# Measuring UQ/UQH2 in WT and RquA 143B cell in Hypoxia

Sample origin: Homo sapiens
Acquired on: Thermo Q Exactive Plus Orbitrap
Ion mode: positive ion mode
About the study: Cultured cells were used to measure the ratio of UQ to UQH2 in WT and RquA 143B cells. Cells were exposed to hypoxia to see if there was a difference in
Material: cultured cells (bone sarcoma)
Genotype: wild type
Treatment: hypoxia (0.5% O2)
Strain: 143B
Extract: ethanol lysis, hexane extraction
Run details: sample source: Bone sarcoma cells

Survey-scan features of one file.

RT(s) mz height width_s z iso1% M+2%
545 850.532 3.5e4 45 - - -
545 776.657 6.2e4 5 - - -
547 722.491 3.6e4 25 - - -
547 791.522 4.4e4 3 - - -
547 638.632 4.1e4 11 - - -
549 629.636 5.9e4 22 - - -
549 617.646 4.8e4 13 - - -
549 781.573 4.7e4 12 - - -
549 895.724 3.3e4 5 - - -
549 755.553 4.4e4 5 - - -
550 617.635 3.9e4 2 - - -
551 617.647 3.5e4 2 - - -
554 638.635 4.2e4 5 - - -
554 781.576 4.3e4 3 - - -
554 895.723 3.5e4 3 - - -
555 791.523 4.1e4 5 - - -
556 842.623 3.7e4 2 - - -
558 791.523 4.6e4 1 - - -
558 628.628 1.2e5 11 - - -
558 617.647 4.4e4 6 - - -
558 776.634 5.0e4 2 - - -
558 842.617 4.4e4 15 - - -
559 617.636 3.5e4 1 - - -
559 638.630 4.1e4 2 - - -
561 628.627 1.2e5 5 - - -
561 638.637 3.8e4 4 - - -
562 776.636 4.2e4 1 - - -
562 980.278 1.2e5 19 - - -
562 982.276 1.0e5 20 - - -
562 629.627 4.7e4 1 - - -
563 629.637 4.9e4 2 - - -
564 791.547 3.9e4 2 - - -
564 981.278 1.1e5 20 - - -
564 983.277 6.3e4 18 1 60 -
564 776.635 4.5e4 1 - - -
566 776.634 5.2e4 3 - - -
566 628.629 1.2e5 7 1 42 -
566 819.598 3.4e4 41 - - -
568 776.658 5.7e4 3 - - -
569 842.618 4.6e4 15 - - -
570 629.637 6.0e4 12 - - -
570 776.635 4.9e4 3 - - -
570 638.634 3.9e4 5 - - -
571 895.720 4.3e4 22 - - -
571 776.658 5.1e4 1 - - -
573 776.658 5.9e4 4 - - -
575 628.628 1.1e5 15 - - -
575 638.633 3.8e4 2 - - -
577 816.653 6.3e4 39 - - -
577 776.635 4.7e4 1 - - -
579 776.635 5.4e4 1 - - -
579 629.631 4.4e4 2 - - -
579 618.625 4.1e4 9 1 46 -
580 616.630 1.0e5 1 - - -
580 842.618 4.5e4 5 - - -
581 616.642 1.2e5 3 1 31 -
581 629.638 5.0e4 2 - - -
581 638.637 3.8e4 5 - - -
581 798.531 5.5e4 5 - - -
581 893.706 3.8e4 23 - - -
582 788.897 3.8e4 2 - - -
582 878.581 5.1e4 1 - - -
582 858.600 1.1e5 1 1 44 -
582 884.624 5.4e4 1 - - -
582 608.386 4.8e4 1 - - -
582 657.369 3.9e4 1 - - -
582 613.341 4.2e4 1 - - -
582 803.570 1.3e5 1 - - -
582 876.673 8.0e4 1 - - -
582 847.630 7.6e4 1 - - -
582 889.675 6.0e4 1 - - -
583 892.691 1.3e5 1 1 53 -
583 691.545 1.2e5 1 - - -
583 865.671 1.2e5 1 - - -
583 710.513 1.2e5 2 1 56 -
583 888.657 1.0e5 2 - - -
583 831.573 9.4e4 1 - - -
583 880.676 5.6e4 0 - - -
583 853.664 5.5e4 1 - - -
583 639.570 1.2e5 2 1 36 -
583 868.680 1.1e5 2 1 54 -
583 778.040 8.5e4 3 - - -
583 844.659 8.2e4 1 - - -
583 890.676 5.7e4 1 - - -
583 854.657 5.5e4 1 - - -
583 709.549 5.0e4 2 - - -
583 637.557 4.6e4 2 - - -
583 702.546 1.6e5 3 - - -
583 623.502 1.3e5 2 1 57 -
583 821.449 1.2e5 1 - - -
583 868.690 1.1e5 1 1 54 -
583 726.550 9.9e4 2 - - -
583 760.304 8.8e4 6 - - -
583 714.513 8.4e4 1 1 65 -
583 867.669 8.0e4 1 - - -
583 738.521 8.0e4 2 1 54 -
583 835.078 7.0e4 1 - - -
583 929.548 1.6e5 2 1 63 -
583 786.042 1.5e5 1 - - -
583 785.028 1.3e5 2 - - -
583 693.561 1.3e5 2 1 22 -
583 852.670 1.3e5 1 - - -
583 743.575 1.2e5 2 - - -
583 826.070 1.2e5 2 - - -
583 916.565 1.2e5 1 - - -
583 828.082 1.1e5 1 - - -
583 827.684 1.0e5 3 - - -
583 779.033 9.8e4 1 - - -
583 613.615 8.3e4 1 - - -
583 771.040 7.9e4 1 - - -
583 748.025 3.5e4 1 - - -
583 899.528 1.6e5 3 1 85 -
583 768.042 1.5e5 3 - - -
583 927.534 1.4e5 1 - - -
583 842.503 1.3e5 1 - - -
583 717.565 1.3e5 2 - - -
583 822.464 1.0e5 3 - - -
583 650.526 1.0e5 1 - - -
583 833.078 1.0e5 2 - - -
583 849.654 7.0e4 0 - - -
583 867.023 6.5e4 1 - - -
583 902.522 1.5e5 3 - - -
583 829.109 1.4e5 1 - - -
583 828.654 1.2e5 3 - - -
583 832.071 1.1e5 1 - - -
583 849.005 1.1e5 2 - - -
583 763.035 9.5e4 3 - - -
583 860.030 7.7e4 1 - - -
583 931.496 6.5e4 1 - - -
583 607.566 3.7e4 3 - - -
583 827.561 1.4e5 2 - - -
583 780.040 1.2e5 3 - - -
583 844.502 1.2e5 2 - - -
583 885.031 9.3e4 1 - - -
583 762.043 1.6e5 3 - - -
583 774.051 1.5e5 4 - - -
583 761.041 1.5e5 3 - - -
583 878.025 1.3e5 1 2 146 -
583 903.536 1.3e5 2 - - -
583 817.544 1.2e5 1 - - -
583 743.563 1.1e5 2 - - -
583 925.498 9.3e4 1 - - -
583 832.053 9.3e4 1 - - -
583 825.061 9.1e4 3 - - -
584 757.580 1.6e5 1 - - -
584 794.051 1.5e5 3 - - -
584 927.523 1.4e5 2 1 76 -
584 897.514 1.4e5 1 - - -
584 755.030 1.3e5 3 1 63 -
584 915.553 1.3e5 2 - - -
584 891.027 1.2e5 2 - - -
584 895.527 1.2e5 2 - - -
584 873.018 1.2e5 2 - - -
584 840.657 1.1e5 4 - - -
584 933.486 8.8e4 1 - - -
584 746.349 4.3e4 2 - - -
584 871.033 1.3e5 1 - - -
584 754.039 1.1e5 2 - - -
584 904.517 9.6e4 1 - - -
584 912.494 8.9e4 1 - - -
584 963.457 6.2e4 1 - - -
584 664.502 3.9e4 1 - - -
584 801.525 1.6e5 2 - - -
584 813.062 1.6e5 1 - - -
584 819.061 1.6e5 3 - - -
584 784.050 1.2e5 1 - - -
584 859.018 1.2e5 2 - - -
584 856.012 1.2e5 1 - - -
584 860.017 1.2e5 2 1 81 96
584 844.999 1.1e5 2 - - -
584 922.511 1.1e5 1 - - -
584 839.027 9.2e4 2 - - -
584 767.047 8.6e4 2 - - -
584 825.489 8.5e4 2 - - -
584 772.044 7.7e4 1 - - -
584 901.007 5.5e4 1 - - -
584 805.209 3.8e4 1 - - -
584 747.030 3.3e4 2 - - -
584 863.010 1.5e5 2 - - -
584 786.049 1.4e5 1 - - -
584 858.495 1.4e5 2 - - -
584 847.004 1.4e5 1 - - -
584 877.026 1.4e5 2 - - -
584 922.494 1.3e5 2 - - -
584 850.011 1.3e5 1 - - -
584 869.013 1.3e5 3 2 137 -
584 823.478 1.2e5 2 - - -
584 898.517 1.2e5 2 - - -
584 854.027 1.2e5 1 - - -
584 830.119 1.2e5 1 - - -
584 923.533 1.1e5 1 - - -
584 838.015 9.6e4 2 - - -
584 914.513 9.4e4 2 2 63 -
584 874.021 8.7e4 1 - - -
584 833.483 8.1e4 1 - - -
584 607.506 6.2e4 3 - - -
584 884.503 1.4e5 2 2 69 -
584 851.009 1.3e5 2 - - -
584 843.499 1.3e5 1 - - -
584 847.018 1.1e5 1 - - -
